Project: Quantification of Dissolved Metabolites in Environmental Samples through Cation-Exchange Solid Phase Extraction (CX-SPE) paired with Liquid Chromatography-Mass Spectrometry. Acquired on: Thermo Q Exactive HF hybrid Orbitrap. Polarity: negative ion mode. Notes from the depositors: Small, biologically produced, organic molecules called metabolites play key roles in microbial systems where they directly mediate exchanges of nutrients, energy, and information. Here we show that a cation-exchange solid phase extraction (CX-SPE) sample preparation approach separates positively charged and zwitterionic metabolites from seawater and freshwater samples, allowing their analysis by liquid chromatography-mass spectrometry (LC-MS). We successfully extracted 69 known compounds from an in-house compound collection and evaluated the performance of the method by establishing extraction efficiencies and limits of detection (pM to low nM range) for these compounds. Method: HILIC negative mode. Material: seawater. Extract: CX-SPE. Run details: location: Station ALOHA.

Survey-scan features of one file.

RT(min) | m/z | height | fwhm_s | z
14.77 | 110.071 | 4.2e4 | 12 | -
14.78 | 93.008 | 3.3e5 | 4 | -
14.78 | 65.997 | 3.0e5 | 7 | -
14.78 | 149.046 | 2.6e5 | 8 | -
14.78 | 187.062 | 2.6e5 | 4 | -
14.78 | 172.062 | 2.5e5 | 4 | -
14.78 | 190.073 | 2.2e5 | 8 | -
14.78 | 202.073 | 2.2e5 | 6 | -
14.78 | 97.040 | 2.2e5 | 14 | -
14.78 | 116.024 | 2.1e5 | 4 | -
14.78 | 119.024 | 2.0e5 | 5 | -
14.78 | 67.029 | 2.0e5 | 21 | -
14.78 | 146.072 | 2.0e5 | 8 | -
14.78 | 198.078 | 1.9e5 | 22 | -
14.78 | 146.035 | 1.8e5 | 9 | -
14.78 | 69.008 | 1.8e5 | 14 | -
14.78 | 173.083 | 1.7e5 | 13 | -
14.78 | 135.055 | 1.6e5 | 4 | -
14.78 | 76.003 | 1.6e5 | 6 | -
14.78 | 260.874 | 1.6e5 | 11 | -
14.78 | 96.056 | 1.5e5 | 10 | -
14.78 | 160.062 | 1.5e5 | 7 | -
14.78 | 216.089 | 1.5e5 | 8 | -
14.78 | 134.071 | 1.4e5 | 27 | -
14.78 | 228.089 | 1.4e5 | 5 | -
14.78 | 158.046 | 1.4e5 | 9 | -
14.78 | 201.078 | 1.3e5 | 8 | -
14.78 | 139.050 | 1.3e5 | 8 | -
14.78 | 225.089 | 1.3e5 | 9 | -
14.78 | 138.030 | 1.3e5 | 11 | -
14.78 | 76.987 | 1.3e5 | 9 | -
14.78 | 165.078 | 1.2e5 | 10 | -
14.78 | 161.083 | 1.2e5 | 9 | -
14.78 | 117.019 | 1.2e5 | 4 | -
14.78 | 166.062 | 1.2e5 | 25 | -
14.78 | 108.039 | 1.1e5 | 7 | -
14.78 | 156.056 | 1.1e5 | 19 | -
14.78 | 200.057 | 1.1e5 | 10 | -
14.78 | 135.030 | 1.1e5 | 8 | -
14.78 | 188.057 | 1.1e5 | 28 | -
14.78 | 150.030 | 1.0e5 | 23 | -
14.78 | 104.024 | 1.0e5 | 8 | -
14.78 | 110.024 | 1.0e5 | 11 | -
14.78 | 158.072 | 1.0e5 | 21 | -
14.78 | 205.073 | 9.8e4 | 6 | -
14.78 | 164.082 | 9.0e4 | 8 | -
14.78 | 243.100 | 8.8e4 | 11 | -
14.78 | 176.046 | 8.7e4 | 7 | -
14.78 | 176.082 | 8.6e4 | 23 | -
14.78 | 94.004 | 8.6e4 | 22 | -
14.78 | 174.078 | 8.4e4 | 12 | -
14.78 | 135.067 | 8.2e4 | 20 | -
14.78 | 200.094 | 8.1e4 | 45 | -
14.78 | 84.027 | 8.1e4 | 16 | -
14.78 | 300.866 | 8.1e4 | 9 | -
14.78 | 79.029 | 7.7e4 | 14 | -
14.78 | 204.089 | 7.6e4 | 8 | -
14.78 | 177.041 | 7.6e4 | 5 | -
14.78 | 191.057 | 7.5e4 | 13 | -
14.78 | 112.039 | 7.4e4 | 7 | -
14.78 | 143.035 | 7.3e4 | 9 | -
14.78 | 211.074 | 7.1e4 | 9 | -
14.78 | 237.090 | 7.0e4 | 7 | -
14.78 | 169.051 | 6.4e4 | 8 | -
14.78 | 132.020 | 6.3e4 | 10 | -
14.78 | 126.030 | 6.3e4 | 12 | -
14.78 | 151.051 | 6.2e4 | 26 | -
14.78 | 98.035 | 6.2e4 | 23 | -
14.78 | 170.047 | 6.0e4 | 7 | -
14.78 | 219.089 | 5.8e4 | 12 | -
14.78 | 94.040 | 5.8e4 | 8 | -
14.78 | 227.116 | 5.7e4 | 22 | -
14.78 | 162.030 | 5.6e4 | 10 | -
14.78 | 154.061 | 5.4e4 | 35 | -
14.78 | 93.045 | 5.3e4 | 12 | -
14.78 | 229.084 | 5.2e4 | 74 | -
14.78 | 115.050 | 5.1e4 | 11 | -
14.78 | 241.084 | 4.5e4 | 15 | -
14.78 | 402.805 | 4.4e4 | 7 | -
14.78 | 116.034 | 4.4e4 | 73 | -
14.78 | 226.073 | 4.3e4 | 11 | -
14.82 | 141.000 | 1.4e5 | 149 | -
14.83 | 270.940 | 2.4e5 | 17 | -
14.83 | 125.899 | 8.0e4 | 76 | -
14.83 | 478.791 | 7.5e4 | 4 | -
14.83 | 233.155 | 4.8e4 | 29 | -
14.85 | 214.080 | 2.8e5 | 551 | -
14.85 | 226.003 | 1.7e5 | 8 | -
14.85 | 358.841 | 1.1e5 | 8 | -
14.85 | 61.027 | 8.8e4 | 29 | -
14.85 | 95.983 | 6.6e4 | 10 | -
14.85 | 612.829 | 6.3e4 | 15 | -
14.86 | 112.985 | 1.2e5 | 115 | -
14.86 | 492.880 | 1.0e5 | 15 | -
14.86 | 212.133 | 8.3e4 | 57 | -
14.86 | 139.969 | 7.2e4 | 13 | -
14.88 | 210.992 | 1.8e5 | 14 | -
14.88 | 134.915 | 1.3e5 | 14 | -
14.88 | 528.951 | 1.0e5 | 13 | -
14.88 | 230.013 | 8.1e4 | 10 | -
14.88 | 81.952 | 7.9e4 | 13 | -
14.88 | 346.872 | 5.1e4 | 41 | -
14.88 | 117.091 | 4.6e4 | 13 | -
14.90 | 180.942 | 7.8e4 | 15 | -
14.90 | 232.883 | 5.0e4 | 19 | -
14.90 | 768.850 | 4.8e4 | 12 | -
14.91 | 308.049 | 1.8e5 | 15 | -
14.91 | 195.927 | 1.8e5 | 8 | -
14.91 | 95.951 | 1.5e5 | 17 | -
14.91 | 218.905 | 1.2e5 | 16 | -
14.91 | 236.938 | 1.2e5 | 6 | -
14.91 | 140.974 | 1.1e5 | 10 | -
14.91 | 314.877 | 1.1e5 | 15 | -
14.91 | 227.110 | 6.4e4 | 27 | -
14.91 | 112.998 | 6.3e4 | 80 | -
14.91 | 211.277 | 4.9e4 | 17 | -
14.93 | 120.937 | 1.4e5 | 17 | -
14.93 | 215.997 | 1.1e5 | 19 | -
14.93 | 176.916 | 8.5e4 | 8 | -
14.93 | 96.712 | 7.8e4 | 6 | -
14.93 | 212.016 | 7.1e4 | 20 | -
14.93 | 157.011 | 5.6e4 | 32 | -
14.93 | 159.030 | 5.3e4 | 24 | -
14.93 | 239.140 | 4.5e4 | 35 | -
14.93 | 232.084 | 4.4e4 | 18 | -
14.94 | 409.002 | 1.7e5 | 13 | -
14.94 | 183.067 | 9.5e4 | 33 | -
14.94 | 218.944 | 8.8e4 | 15 | -
14.94 | 61.036 | 8.4e4 | 16 | -
14.94 | 196.062 | 8.1e4 | 27 | -
14.94 | 175.936 | 8.1e4 | 10 | -
14.94 | 169.051 | 8.0e4 | 14 | -
14.94 | 233.972 | 7.8e4 | 10 | -
14.94 | 281.249 | 6.4e4 | 14 | -
14.94 | 804.922 | 6.3e4 | 9 | -
14.94 | 227.058 | 5.0e4 | 30 | -
14.96 | 61.115 | 2.2e5 | 9 | -
14.96 | 684.972 | 9.0e4 | 12 | -
14.96 | 64.000 | 8.4e4 | 119 | -
14.96 | 97.207 | 8.3e4 | 7 | -
14.96 | 648.901 | 8.1e4 | 14 | -
14.96 | 252.983 | 7.4e4 | 13 | -
14.96 | 116.959 | 6.7e4 | 166 | -
14.98 | 184.062 | 1.4e5 | 20 | -
14.98 | 143.107 | 1.3e5 | 420 | -
14.98 | 119.061 | 1.1e5 | 18 | -
14.98 | 176.933 | 8.2e4 | 6 | -
14.98 | 185.999 | 6.7e4 | 15 | -
14.98 | 158.035 | 6.7e4 | 17 | -
14.99 | 90.009 | 3.3e5 | 8 | -
14.99 | 230.997 | 3.1e5 | 15 | -
14.99 | 184.991 | 2.0e5 | 14 | -
14.99 | 173.046 | 1.7e5 | 20 | -
14.99 | 89.013 | 1.5e5 | 11 | -
14.99 | 161.046 | 1.4e5 | 8 | -
14.99 | 210.078 | 1.2e5 | 13 | -
14.99 | 254.912 | 1.1e5 | 7 | -
14.99 | 96.942 | 1.1e5 | 7 | -
14.99 | 196.976 | 9.9e4 | 13 | -
14.99 | 133.059 | 9.7e4 | 30 | -
14.99 | 138.984 | 8.3e4 | 14 | -
14.99 | 199.062 | 7.0e4 | 20 | -
14.99 | 182.047 | 5.9e4 | 8 | -
14.99 | 151.062 | 5.9e4 | 47 | -
15.01 | 270.926 | 3.3e5 | 10 | -
15.01 | 336.859 | 2.5e5 | 18 | -
15.01 | 456.809 | 1.5e5 | 9 | -
15.01 | 253.915 | 1.2e5 | 10 | -
15.01 | 270.940 | 1.1e5 | 9 | -
15.01 | 114.935 | 9.9e4 | 37 | -
15.01 | 255.100 | 7.4e4 | 7 | -
15.01 | 180.981 | 6.9e4 | 20 | -
15.01 | 146.054 | 6.6e4 | 13 | -
15.01 | 330.893 | 6.6e4 | 7 | -
15.01 | 336.328 | 5.0e4 | 13 | -
15.01 | 257.116 | 4.2e4 | 14 | -
15.03 | 114.994 | 2.0e5 | 12 | -
15.03 | 203.056 | 1.1e5 | 13 | -
15.03 | 500.772 | 4.9e4 | 7 | -
15.03 | 271.925 | 4.5e4 | 13 | -
15.05 | 191.019 | 2.2e5 | 12 | -
15.05 | 190.965 | 1.9e5 | 12 | -
15.05 | 330.961 | 4.7e4 | 8 | -
15.06 | 238.891 | 2.0e5 | 27 | -
15.06 | 380.823 | 7.5e4 | 12 | -
15.08 | 260.874 | 1.6e5 | 16 | -
15.08 | 272.024 | 5.2e4 | 7 | -
15.09 | 300.866 | 7.9e4 | 15 | -
15.09 | 195.051 | 6.1e4 | 50 | -
15.09 | 402.805 | 4.4e4 | 11 | -
15.11 | 166.062 | 1.0e5 | 48 | -
15.11 | 142.040 | 6.9e4 | 17 | -
15.11 | 177.041 | 5.4e4 | 12 | -
15.11 | 110.071 | 5.1e4 | 7 | -
15.13 | 158.934 | 3.4e5 | 53 | -
15.13 | 100.039 | 1.2e5 | 283 | -
15.14 | 224.906 | 2.5e5 | 48 | -
15.16 | 239.140 | 4.7e4 | 41 | -
15.17 | 115.003 | 6.6e4 | 60 | -
15.17 | 212.019 | 6.3e4 | 55 | -
15.19 | 61.996 | 2.7e5 | 10 | -
15.19 | 235.954 | 5.7e4 | 30 | -
15.19 | 154.965 | 5.1e4 | 17 | -
15.19 | 215.057 | 4.7e4 | 17 | -
15.21 | 232.925 | 1.3e5 | 58 | -
15.24 | 264.899 | 1.4e5 | 76 | -
15.24 | 131.975 | 4.5e4 | 11 | -
15.24 | 307.986 | 4.4e4 | 33 | -
15.26 | 173.957 | 1.3e5 | 66 | -
15.26 | 155.946 | 5.4e4 | 43 | -
15.28 | 223.987 | 4.2e4 | 13 | -
15.31 | 114.935 | 1.0e5 | 18 | -
15.33 | 174.954 | 8.6e4 | 68 | -
15.33 | 330.871 | 8.6e4 | 48 | -
15.33 | 210.932 | 7.7e4 | 33 | -
15.34 | 61.027 | 4.6e4 | 18 | -
15.36 | 237.090 | 5.6e4 | 17 | -
15.36 | 212.877 | 4.4e4 | 11 | -
15.39 | 243.992 | 1.4e5 | 19 | -
15.39 | 272.019 | 6.1e4 | 13 | -
15.41 | 132.867 | 6.7e4 | 34 | -
15.42 | 212.131 | 6.2e4 | 21 | -
15.44 | 61.036 | 4.6e4 | 28 | -
15.44 | 134.864 | 4.5e4 | 21 | -
15.46 | 212.015 | 5.1e4 | 4 | -
15.49 | 208.934 | 1.4e5 | 53 | -
15.49 | 227.106 | 6.5e4 | 12 | -
15.49 | 310.878 | 4.7e4 | 101 | -
15.51 | 216.089 | 1.2e5 | 13 | -
15.51 | 114.935 | 7.8e4 | 7 | -
15.51 | 211.074 | 7.0e4 | 17 | -
15.51 | 243.100 | 7.0e4 | 16 | -
15.51 | 370.864 | 6.6e4 | 57 | -
15.51 | 92.032 | 6.0e4 | 29 | -
15.51 | 182.047 | 5.5e4 | 8 | -
15.51 | 215.094 | 4.6e4 | 16 | -
15.51 | 95.060 | 4.6e4 | 51 | -
15.51 | 188.094 | 4.5e4 | 15 | -
15.54 | 122.035 | 3.1e5 | 11 | -
15.54 | 212.133 | 4.9e4 | 6 | -
15.54 | 146.965 | 4.7e4 | 42 | -
15.56 | 436.835 | 5.3e4 | 14 | -
15.56 | 61.027 | 5.0e4 | 19 | -
15.57 | 117.020 | 4.6e4 | 52 | -
15.57 | 149.054 | 4.4e4 | 46 | -
15.59 | 133.013 | 1.2e5 | 40 | -
15.62 | 189.040 | 1.2e5 | 12 | -
15.64 | 200.986 | 2.2e5 | 4 | -
15.64 | 194.940 | 6.4e4 | 28 | -
15.64 | 61.004 | 5.1e4 | 26 | -
15.67 | 114.935 | 8.5e4 | 16 | -
15.74 | 122.035 | 3.0e5 | 4 | -
15.74 | 195.992 | 2.3e5 | 13 | -
15.75 | 94.992 | 5.9e4 | 33 | -
15.75 | 212.133 | 5.9e4 | 20 | -
15.75 | 61.036 | 5.0e4 | 36 | -
15.83 | 175.024 | 2.4e5 | 12 | -
15.83 | 61.027 | 4.9e4 | 38 | -
15.85 | 61.115 | 1.1e5 | 22 | -
15.85 | 160.062 | 7.6e4 | 34 | -
15.85 | 94.040 | 4.2e4 | 40 | -
15.88 | 114.935 | 7.4e4 | 5 | -
15.92 | 162.893 | 3.2e5 | 19 | -
15.92 | 160.892 | 2.3e5 | 19 | -
15.92 | 238.870 | 1.9e5 | 18 | -
15.92 | 156.894 | 1.9e5 | 20 | -
15.92 | 237.871 | 1.6e5 | 18 | -
15.92 | 234.872 | 1.5e5 | 18 | -
15.92 | 158.892 | 1.4e5 | 14 | -
15.92 | 236.871 | 1.1e5 | 17 | -
15.92 | 316.848 | 5.4e4 | 13 | -
15.93 | 240.871 | 2.2e5 | 18 | -
15.93 | 164.895 | 1.4e5 | 17 | -
15.93 | 161.893 | 1.4e5 | 16 | -
15.93 | 239.872 | 1.1e5 | 16 | -
15.93 | 242.873 | 9.6e4 | 15 | -
15.93 | 318.849 | 7.7e4 | 8 | -
15.95 | 159.893 | 2.1e5 | 18 | -
15.97 | 200.986 | 1.1e5 | 4 | -
15.98 | 212.131 | 5.8e4 | 14 | -
16.02 | 155.036 | 4.4e4 | 21 | -
16.03 | 214.081 | 1.9e5 | 12 | -
16.03 | 114.935 | 8.0e4 | 7 | -
16.10 | 61.996 | 2.4e5 | 6 | -
16.11 | 242.990 | 7.1e4 | 24 | -
16.11 | 125.899 | 5.1e4 | 12 | -
16.13 | 139.937 | 6.8e4 | 35 | -
16.15 | 122.035 | 2.9e5 | 10 | -
16.15 | 116.982 | 9.2e4 | 37 | -
16.20 | 61.004 | 4.6e4 | 33 | -
16.23 | 109.941 | 7.3e4 | 69 | -
16.25 | 141.000 | 1.3e5 | 52 | -
16.25 | 125.899 | 7.0e4 | 6 | -
16.25 | 212.133 | 5.9e4 | 13 | -
16.26 | 122.035 | 2.7e5 | 7 | -
16.26 | 161.009 | 1.1e5 | 12 | -
16.28 | 117.018 | 3.2e5 | 16 | -
16.29 | 61.001 | 1.7e5 | 6 | -
16.31 | 65.997 | 2.4e5 | 10 | -
16.31 | 76.003 | 9.8e4 | 6 | -
16.31 | 104.024 | 7.3e4 | 5 | -
16.31 | 76.987 | 7.1e4 | 11 | -
16.31 | 158.072 | 6.4e4 | 8 | -
16.31 | 79.029 | 5.7e4 | 13 | -
16.31 | 218.068 | 5.3e4 | 11 | -
16.31 | 149.054 | 4.8e4 | 13 | -
16.31 | 93.045 | 4.7e4 | 42 | -
16.31 | 190.062 | 4.5e4 | 10 | -
16.31 | 211.278 | 4.4e4 | 57 | -
16.33 | 66.009 | 3.3e5 | 5 | -
16.33 | 111.055 | 2.3e5 | 19 | -
16.33 | 138.066 | 2.2e5 | 12 | -
16.33 | 160.051 | 1.5e5 | 13 | -
16.33 | 111.019 | 1.5e5 | 11 | -
16.33 | 146.035 | 1.4e5 | 12 | -
16.33 | 61.115 | 1.3e5 | 10 | -
16.33 | 114.019 | 1.2e5 | 86 | -
16.33 | 89.013 | 1.2e5 | 15 | -
16.33 | 201.078 | 1.1e5 | 12 | -
16.33 | 69.008 | 1.1e5 | 5 | -
16.33 | 108.056 | 1.0e5 | 10 | -
16.33 | 140.046 | 1.0e5 | 10 | -
16.33 | 94.004 | 9.0e4 | 9 | -
16.33 | 164.082 | 8.8e4 | 22 | -
16.33 | 120.019 | 8.5e4 | 9 | -
16.33 | 178.062 | 8.2e4 | 8 | -
16.33 | 174.067 | 7.9e4 | 8 | -
16.33 | 191.057 | 7.8e4 | 6 | -
16.33 | 225.089 | 7.8e4 | 15 | -
16.33 | 188.057 | 7.6e4 | 13 | -
16.33 | 135.030 | 7.5e4 | 13 | -
16.33 | 160.062 | 7.5e4 | 5 | -
16.33 | 193.073 | 6.4e4 | 15 | -
16.33 | 205.073 | 6.4e4 | 11 | -
16.33 | 94.040 | 6.2e4 | 9 | -
16.33 | 143.035 | 6.1e4 | 7 | -
16.33 | 137.046 | 5.5e4 | 14 | -
16.33 | 169.051 | 5.5e4 | 16 | -
16.33 | 177.041 | 5.4e4 | 19 | -
16.33 | 132.019 | 5.4e4 | 9 | -
16.33 | 155.036 | 5.4e4 | 10 | -
16.33 | 199.062 | 5.3e4 | 7 | -
16.33 | 229.085 | 5.3e4 | 15 | -
16.33 | 185.046 | 4.9e4 | 9 | -
16.33 | 154.062 | 4.8e4 | 8 | -
16.34 | 151.062 | 6.7e4 | 7 | -
16.34 | 232.084 | 4.6e4 | 36 | -
16.38 | 272.884 | 1.3e5 | 24 | -
16.38 | 139.975 | 5.2e4 | 66 | -
16.39 | 162.078 | 6.6e4 | 26 | -
16.39 | 116.934 | 5.9e4 | 95 | -
16.41 | 192.911 | 5.4e4 | 33 | -
16.43 | 114.935 | 9.2e4 | 151 | -
16.49 | 212.017 | 6.0e4 | 14 | -
16.49 | 61.027 | 5.4e4 | 15 | -
16.52 | 61.017 | 1.1e5 | 10 | -
16.57 | 61.996 | 2.6e5 | 19 | -
16.57 | 117.018 | 9.8e4 | 35 | -
16.61 | 61.003 | 5.9e4 | 16 | -
16.61 | 227.099 | 4.4e4 | 38 | -
16.64 | 61.115 | 1.2e5 | 9 | -
16.64 | 61.005 | 4.3e4 | 14 | -
16.66 | 136.942 | 1.6e5 | 61 | -
16.67 | 110.939 | 1.0e5 | 32 | -
16.69 | 212.020 | 5.9e4 | 11 | -
16.72 | 191.019 | 2.5e5 | 326 | -
16.74 | 293.176 | 6.0e4 | 12 | -
16.77 | 61.027 | 5.3e4 | 18 | -
16.77 | 226.074 | 5.3e4 | 15 | -
16.80 | 241.085 | 4.4e4 | 17 | -
16.82 | 61.996 | 2.7e5 | 12 | -
16.84 | 61.115 | 1.1e5 | 21 | -
16.84 | 258.922 | 6.0e4 | 51 | -
16.85 | 131.993 | 7.7e4 | 16 | -
16.94 | 61.027 | 5.1e4 | 17 | -
16.95 | 125.899 | 6.4e4 | 24 | -
16.95 | 111.008 | 5.0e4 | 54 | -
17.02 | 157.011 | 5.5e4 | 316 | -
17.04 | 212.017 | 5.9e4 | 21 | -
17.07 | 61.010 | 5.0e4 | 16 | -
17.10 | 66.009 | 3.3e5 | 19 | -
17.10 | 134.071 | 1.3e5 | 4 | -
17.10 | 69.008 | 1.3e5 | 19 | -
17.10 | 94.004 | 1.0e5 | 5 | -
17.10 | 76.003 | 1.0e5 | 18 | -
17.10 | 104.024 | 7.4e4 | 6 | -
17.10 | 97.003 | 4.9e4 | 29 | -
17.10 | 190.062 | 4.5e4 | 7 | -
17.10 | 227.098 | 4.2e4 | 35 | -
17.12 | 136.891 | 8.2e4 | 18 | -
17.13 | 134.894 | 2.1e5 | 26 | -
17.13 | 118.926 | 6.1e4 | 20 | -
17.13 | 61.027 | 4.9e4 | 18 | -
17.15 | 117.928 | 2.2e5 | 22 | 1
17.15 | 195.906 | 1.3e5 | 26 | -
17.17 | 99.925 | 1.5e5 | 21 | -
17.17 | 114.933 | 1.1e5 | 26 | -
17.17 | 143.915 | 7.4e4 | 20 | -
17.18 | 96.976 | 3.2e5 | 12 | -
17.18 | 272.884 | 9.4e4 | 22 | -
